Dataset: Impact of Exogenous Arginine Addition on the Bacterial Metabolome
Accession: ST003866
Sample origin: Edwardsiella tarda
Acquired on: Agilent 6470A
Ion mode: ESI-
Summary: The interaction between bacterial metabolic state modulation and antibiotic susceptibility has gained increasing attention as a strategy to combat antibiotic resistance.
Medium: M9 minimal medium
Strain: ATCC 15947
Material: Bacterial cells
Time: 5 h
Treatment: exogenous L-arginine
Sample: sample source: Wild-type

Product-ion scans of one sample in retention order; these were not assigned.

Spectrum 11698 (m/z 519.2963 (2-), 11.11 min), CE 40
Dominant (> 50 %): m/z 267.233
Major (20–50 %): m/z 152.995
Minor (5–20 %): m/z 78.958,268.236,519.296,771.361
Trace (≤ 5 %): m/z 617.356

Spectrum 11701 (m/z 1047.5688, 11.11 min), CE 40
Dominant (> 50 %): m/z 78.958,152.995,267.233,1047.568
Minor (5–20 %): m/z 96.968,560.299
Trace (≤ 5 %): m/z 196.037,268.237

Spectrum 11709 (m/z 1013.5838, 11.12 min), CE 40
Dominant (> 50 %): m/z 78.958,152.995
Major (20–50 %): m/z 255.233,267.233,1013.585
Minor (5–20 %): m/z 96.968,548.298,560.300
Trace (≤ 5 %): m/z 227.201,295.264

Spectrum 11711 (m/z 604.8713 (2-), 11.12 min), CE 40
Dominant (> 50 %): m/z 152.995,267.233,560.299
Major (20–50 %): m/z 112.984,268.236
Minor (5–20 %): m/z 96.968,218.209,218.236,248.960,292.059,316.947,421.234,561.305
Trace (≤ 5 %): m/z 153.998,180.972,196.868,422.240,572.303,946.990

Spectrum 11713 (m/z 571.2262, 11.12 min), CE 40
Dominant (> 50 %): m/z 267.233
Major (20–50 %): m/z 218.928,218.955,435.253,503.241
Minor (5–20 %): m/z 71.010,78.958,143.984,152.995,167.010,248.128,349.011

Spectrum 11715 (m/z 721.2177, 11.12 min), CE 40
Dominant (> 50 %): m/z 112.985,281.249
Major (20–50 %): m/z 174.955,449.270,517.258
Minor (5–20 %): m/z 78.958,167.010,224.817,239.287,368.732,693.260

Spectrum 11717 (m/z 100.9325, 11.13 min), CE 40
Dominant (> 50 %): m/z 100.932
Trace (≤ 5 %): m/z 59.070,83.930,86.000

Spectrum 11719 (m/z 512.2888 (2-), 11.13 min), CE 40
Dominant (> 50 %): m/z 267.233
Major (20–50 %): m/z 152.995,512.288
Minor (5–20 %): m/z 78.958,268.236,603.342,757.346

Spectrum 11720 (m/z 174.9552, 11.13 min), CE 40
Dominant (> 50 %): m/z 146.960
Major (20–50 %): m/z 118.965
Minor (5–20 %): m/z 160.976,174.955
Trace (≤ 5 %): m/z 116.927

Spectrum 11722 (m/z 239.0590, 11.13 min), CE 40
Dominant (> 50 %): m/z 102.956,223.028
Major (20–50 %): m/z 218.004
Minor (5–20 %): m/z 74.990,91.021,112.984
Trace (≤ 5 %): m/z 224.026

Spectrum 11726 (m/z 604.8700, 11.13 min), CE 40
Dominant (> 50 %): m/z 78.958,152.995,267.233
Major (20–50 %): m/z 112.984,268.237,560.298
Minor (5–20 %): m/z 96.968,224.827,248.961,292.061,316.947,421.237,561.307
Trace (≤ 5 %): m/z 50.035,128.950,186.014

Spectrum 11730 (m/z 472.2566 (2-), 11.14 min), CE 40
Dominant (> 50 %): m/z 205.159,227.201
Major (20–50 %): m/z 131.944,152.995,457.248
Minor (5–20 %): m/z 78.958,115.920,116.919,123.966,130.943,155.088,198.930,199.932,242.470,274.737,303.462,596.253,709.399,717.326,743.357,926.356

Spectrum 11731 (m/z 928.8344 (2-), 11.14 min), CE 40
Dominant (> 50 %): m/z 248.960,316.948,384.934,452.922,520.910
Major (20–50 %): m/z 180.972,588.898
Minor (5–20 %): m/z 152.994,219.765,219.792,656.892,724.870,792.859
Trace (≤ 5 %): m/z 184.554,496.879,637.963,831.900

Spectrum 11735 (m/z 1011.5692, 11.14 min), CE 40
Dominant (> 50 %): m/z 78.958,152.995
Major (20–50 %): m/z 253.217,267.232,1011.575
Minor (5–20 %): m/z 96.968,112.984,397.031,546.284,560.297
Trace (≤ 5 %): m/z 122.927,298.675,300.891,351.954,545.634,651.887,694.400

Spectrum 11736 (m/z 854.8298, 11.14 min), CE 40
Dominant (> 50 %): m/z 174.955
Major (20–50 %): m/z 146.960,242.943,310.931,378.918
Minor (5–20 %): m/z 94.987,295.028,388.961,446.907,501.524,694.627,761.449

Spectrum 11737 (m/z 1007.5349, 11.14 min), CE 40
Dominant (> 50 %): m/z 78.958,152.995,267.233
Minor (5–20 %): m/z 96.969,227.201
Trace (≤ 5 %): m/z 268.237

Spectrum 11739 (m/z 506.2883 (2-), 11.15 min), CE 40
Dominant (> 50 %): m/z 152.995,255.233,267.233
Major (20–50 %): m/z 78.958,506.288
Minor (5–20 %): m/z 219.218,219.245,227.201,253.217,256.236,268.235,295.264,603.343,745.348,757.353
Trace (≤ 5 %): m/z 254.221

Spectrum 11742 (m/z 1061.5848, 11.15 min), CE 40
Dominant (> 50 %): m/z 78.958,152.995,267.233,1061.584
Minor (5–20 %): m/z 96.968,112.984,219.970,281.247
Trace (≤ 5 %): m/z 268.238,421.236

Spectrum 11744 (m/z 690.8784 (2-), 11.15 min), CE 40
Dominant (> 50 %): m/z 112.984,255.232
Major (20–50 %): m/z 248.960,316.948
Minor (5–20 %): m/z 115.919,125.677,130.943,152.994,180.973,227.200,303.454,384.935,452.927,457.400,694.508,1046.442,1375.559

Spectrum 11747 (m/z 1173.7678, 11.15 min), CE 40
Dominant (> 50 %): m/z 257.155
Major (20–50 %): m/z 258.158,277.180
Minor (5–20 %): m/z 112.985,152.995,205.160,229.160,230.164,231.175,278.184,387.218,605.384,606.395
Trace (≤ 5 %): m/z 162.943,233.191,460.240,463.283

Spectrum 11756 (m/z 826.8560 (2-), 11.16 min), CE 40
Dominant (> 50 %): m/z 218.991,248.960
Major (20–50 %): m/z 180.972,316.946,384.935,452.923,520.910
Minor (5–20 %): m/z 128.946,221.063,240.047,400.497,436.000,588.899,648.317,656.758,737.698

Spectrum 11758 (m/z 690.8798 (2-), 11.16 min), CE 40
Dominant (> 50 %): m/z 112.984,217.612,255.233
Major (20–50 %): m/z 248.960,316.949
Minor (5–20 %): m/z 152.585,160.947,180.972,204.488,227.201,277.109,303.444,436.245

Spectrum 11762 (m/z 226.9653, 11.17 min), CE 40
Dominant (> 50 %): m/z 130.982,158.977
Major (20–50 %): m/z 114.987
Minor (5–20 %): m/z 70.998,86.992,102.988,142.991,159.979,162.997
Trace (≤ 5 %): m/z 78.916,92.994,206.986

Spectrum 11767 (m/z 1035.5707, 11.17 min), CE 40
Dominant (> 50 %): m/z 78.958,152.995
Major (20–50 %): m/z 255.231,267.233,1035.567
Minor (5–20 %): m/z 221.798,227.201,295.265
Trace (≤ 5 %): m/z 96.968,560.301

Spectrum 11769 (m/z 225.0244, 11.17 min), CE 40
Dominant (> 50 %): m/z 225.025
Major (20–50 %): m/z 204.989
Minor (5–20 %): m/z 63.024,89.023,177.859,186.787

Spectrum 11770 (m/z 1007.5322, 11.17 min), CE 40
Dominant (> 50 %): m/z 78.958,152.995,267.232
Major (20–50 %): m/z 227.201
Minor (5–20 %): m/z 96.968
Trace (≤ 5 %): m/z 224.813,268.235

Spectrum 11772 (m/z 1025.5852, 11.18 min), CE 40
Dominant (> 50 %): m/z 78.958,152.995,267.233
Major (20–50 %): m/z 560.299,1025.587
Minor (5–20 %): m/z 96.968
Trace (≤ 5 %): m/z 603.342

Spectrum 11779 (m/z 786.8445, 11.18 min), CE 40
Dominant (> 50 %): m/z 174.955
Major (20–50 %): m/z 146.960,242.943,310.932,378.918
Minor (5–20 %): m/z 68.966,146.948,364.143,500.600,611.194

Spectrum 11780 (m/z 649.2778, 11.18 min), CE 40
Dominant (> 50 %): m/z 78.958,104.953,152.995,217.946
Major (20–50 %): m/z 112.984,171.005,217.972,308.915,649.278
Minor (5–20 %): m/z 76.875,96.968,104.926,115.919,130.943,221.100,228.092,240.927,266.186,421.242,541.145,551.244,638.587

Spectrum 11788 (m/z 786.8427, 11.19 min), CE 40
Dominant (> 50 %): m/z 174.955
Major (20–50 %): m/z 146.960,242.943,378.920
Minor (5–20 %): m/z 60.057,217.747,310.932,400.302,426.095,446.908,467.063,593.967,780.872

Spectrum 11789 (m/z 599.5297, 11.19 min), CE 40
Dominant (> 50 %): m/z 152.995,267.232
Major (20–50 %): m/z 60.076,74.019,78.958,279.231,299.841,412.847

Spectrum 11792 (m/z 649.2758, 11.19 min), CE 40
Dominant (> 50 %): m/z 78.958,104.953,152.995
Major (20–50 %): m/z 112.984,171.005,240.930,308.916,649.283
Minor (5–20 %): m/z 51.042,52.997,117.840,130.943,224.814,224.838,267.233,421.240,602.677

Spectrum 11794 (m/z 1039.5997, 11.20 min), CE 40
Dominant (> 50 %): m/z 78.958,152.995,267.233
Major (20–50 %): m/z 1007.576
Minor (5–20 %): m/z 96.968,1008.581
Trace (≤ 5 %): m/z 268.237,1039.597

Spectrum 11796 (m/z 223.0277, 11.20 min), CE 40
Dominant (> 50 %): m/z 223.028
Minor (5–20 %): m/z 74.989,99.925,149.008,199.850
Trace (≤ 5 %): m/z 51.995,59.966,82.028,93.000,112.984,182.986,206.996

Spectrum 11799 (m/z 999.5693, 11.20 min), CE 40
Dominant (> 50 %): m/z 78.958,152.995
Major (20–50 %): m/z 227.201,267.234,967.546
Minor (5–20 %): m/z 70.012,96.969,112.984,273.281

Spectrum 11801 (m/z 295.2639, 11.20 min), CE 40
Dominant (> 50 %): m/z 130.982,158.978
Major (20–50 %): m/z 295.263
Minor (5–20 %): m/z 70.998,86.992,102.987,114.988,131.983,159.979,226.965

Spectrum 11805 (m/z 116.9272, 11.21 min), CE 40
Dominant (> 50 %): m/z 116.928
Minor (5–20 %): m/z 99.925
Trace (≤ 5 %): m/z 100.925

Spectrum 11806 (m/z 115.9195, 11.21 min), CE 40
Dominant (> 50 %): m/z 115.920
Major (20–50 %): m/z 99.925
Trace (≤ 5 %): m/z 100.925

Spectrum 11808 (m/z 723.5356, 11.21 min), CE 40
Dominant (> 50 %): m/z 115.919
Major (20–50 %): m/z 100.932,130.943
Minor (5–20 %): m/z 112.984
Trace (≤ 5 %): m/z 110.974,229.794,450.937,694.351

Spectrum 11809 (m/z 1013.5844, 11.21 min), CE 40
Dominant (> 50 %): m/z 78.958,152.995
Major (20–50 %): m/z 255.233,267.233,1013.587
Minor (5–20 %): m/z 96.968,218.206,548.299,560.299
Trace (≤ 5 %): m/z 218.233,227.200,295.265

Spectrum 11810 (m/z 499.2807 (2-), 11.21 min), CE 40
Dominant (> 50 %): m/z 152.994,158.977,226.965,227.201,267.233
Major (20–50 %): m/z 78.958,130.982,294.953
Minor (5–20 %): m/z 111.137,112.984,114.988,129.496,237.296,253.219,324.919,325.687,412.213,499.281,731.332,761.762,858.278

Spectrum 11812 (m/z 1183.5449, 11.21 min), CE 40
Dominant (> 50 %): m/z 152.995,267.233
Major (20–50 %): m/z 1047.568
Minor (5–20 %): m/z 112.984,196.037,292.057,779.331,811.263
Trace (≤ 5 %): m/z 118.032,268.237,277.061,317.049,371.425,418.954,560.301,585.294,591.737,695.100,743.268,916.705,1016.039,1101.259

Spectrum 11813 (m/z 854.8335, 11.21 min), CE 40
Dominant (> 50 %): m/z 174.955,217.980
Major (20–50 %): m/z 146.960,242.943,378.917
Minor (5–20 %): m/z 112.984,125.130,129.066,310.933,446.908,514.898

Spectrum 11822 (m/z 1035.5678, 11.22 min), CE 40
Dominant (> 50 %): m/z 78.958,152.995
Major (20–50 %): m/z 255.234,267.232,1035.574
Minor (5–20 %): m/z 112.984,227.201,295.264
Trace (≤ 5 %): m/z 96.968,102.956,196.038,214.100,377.734,424.425,471.430,833.199

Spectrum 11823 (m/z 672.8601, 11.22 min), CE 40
Dominant (> 50 %): m/z 112.984,267.232
Major (20–50 %): m/z 78.958,152.994,248.961,253.217,254.220,255.233,268.237,316.947
Minor (5–20 %): m/z 382.956,430.650

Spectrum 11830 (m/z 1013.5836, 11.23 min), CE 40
Dominant (> 50 %): m/z 78.958,152.995
Major (20–50 %): m/z 255.233,267.233,1013.587
Minor (5–20 %): m/z 96.968,218.786,227.201,548.299,560.299
Trace (≤ 5 %): m/z 295.263,520.271

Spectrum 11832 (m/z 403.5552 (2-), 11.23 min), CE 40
Dominant (> 50 %): m/z 115.919,130.943,267.233
Major (20–50 %): m/z 100.932,198.931
Minor (5–20 %): m/z 78.958,116.920,131.943,134.046,152.995,303.448
Trace (≤ 5 %): m/z 266.922,268.237,695.462

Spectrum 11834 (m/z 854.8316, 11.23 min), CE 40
Dominant (> 50 %): m/z 174.955
Major (20–50 %): m/z 146.960,242.943,378.918
Minor (5–20 %): m/z 62.024,112.984,247.133,278.176,310.931,446.906,451.926,628.354

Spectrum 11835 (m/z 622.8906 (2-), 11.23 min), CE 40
Dominant (> 50 %): m/z 152.995,267.233,464.276
Major (20–50 %): m/z 112.984,220.891
Minor (5–20 %): m/z 95.834,104.952,112.015,113.024,113.611,122.136,130.943,157.015,248.961,253.218,268.238,283.264,464.331,465.276,560.297,794.372,985.846

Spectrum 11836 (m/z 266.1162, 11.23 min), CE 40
Dominant (> 50 %): m/z 115.920,130.943,266.117
Major (20–50 %): m/z 61.987,100.932
Minor (5–20 %): m/z 78.958,100.926,129.975,136.016,198.931,220.863,224.808,224.830,234.090

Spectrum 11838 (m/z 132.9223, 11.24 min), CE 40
Dominant (> 50 %): m/z 115.920
Minor (5–20 %): m/z 100.932,116.919,117.917,132.922

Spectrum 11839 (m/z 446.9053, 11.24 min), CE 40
Dominant (> 50 %): m/z 174.955
Major (20–50 %): m/z 146.960,242.943
Minor (5–20 %): m/z 310.931
Trace (≤ 5 %): m/z 118.965

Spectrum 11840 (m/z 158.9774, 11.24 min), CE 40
Dominant (> 50 %): m/z 130.982
Major (20–50 %): m/z 102.987
Minor (5–20 %): m/z 70.998,86.992,99.924,114.987,158.977
Trace (≤ 5 %): m/z 115.919,131.983

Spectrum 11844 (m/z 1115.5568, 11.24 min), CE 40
Dominant (> 50 %): m/z 78.958,152.995,267.233
Major (20–50 %): m/z 1047.567
Minor (5–20 %): m/z 196.038,560.304,743.276
Trace (≤ 5 %): m/z 96.968,268.237,761.281,779.332,1011.507,1048.571

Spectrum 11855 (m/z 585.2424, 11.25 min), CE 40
Dominant (> 50 %): m/z 281.248,449.267
Major (20–50 %): m/z 152.994,174.955,220.992,221.017
Minor (5–20 %): m/z 78.958,110.984,112.984,146.960,176.204,215.025

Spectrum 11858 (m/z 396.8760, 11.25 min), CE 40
Dominant (> 50 %): m/z 90.932,115.919,146.922,192.928
Major (20–50 %): m/z 100.932,130.942,219.014,219.056,228.204,260.900
Minor (5–20 %): m/z 58.011,102.932,167.009,224.799,224.822,224.847,248.901,315.097,341.254,369.251

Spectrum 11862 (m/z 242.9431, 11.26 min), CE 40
Dominant (> 50 %): m/z 146.960,174.955
Minor (5–20 %): m/z 118.965
Trace (≤ 5 %): m/z 160.976,219.771

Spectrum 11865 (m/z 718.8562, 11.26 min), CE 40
Dominant (> 50 %): m/z 174.955
Major (20–50 %): m/z 146.960,219.062,242.943,310.931,378.920
Minor (5–20 %): m/z 219.037,446.906
Trace (≤ 5 %): m/z 81.049,112.984,152.995,583.573

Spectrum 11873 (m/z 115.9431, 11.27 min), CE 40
Dominant (> 50 %): m/z 99.925
Minor (5–20 %): m/z 100.925

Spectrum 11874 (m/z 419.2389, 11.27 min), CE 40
Dominant (> 50 %): m/z 112.984,283.264,351.252
Minor (5–20 %): m/z 115.920,130.943,214.926
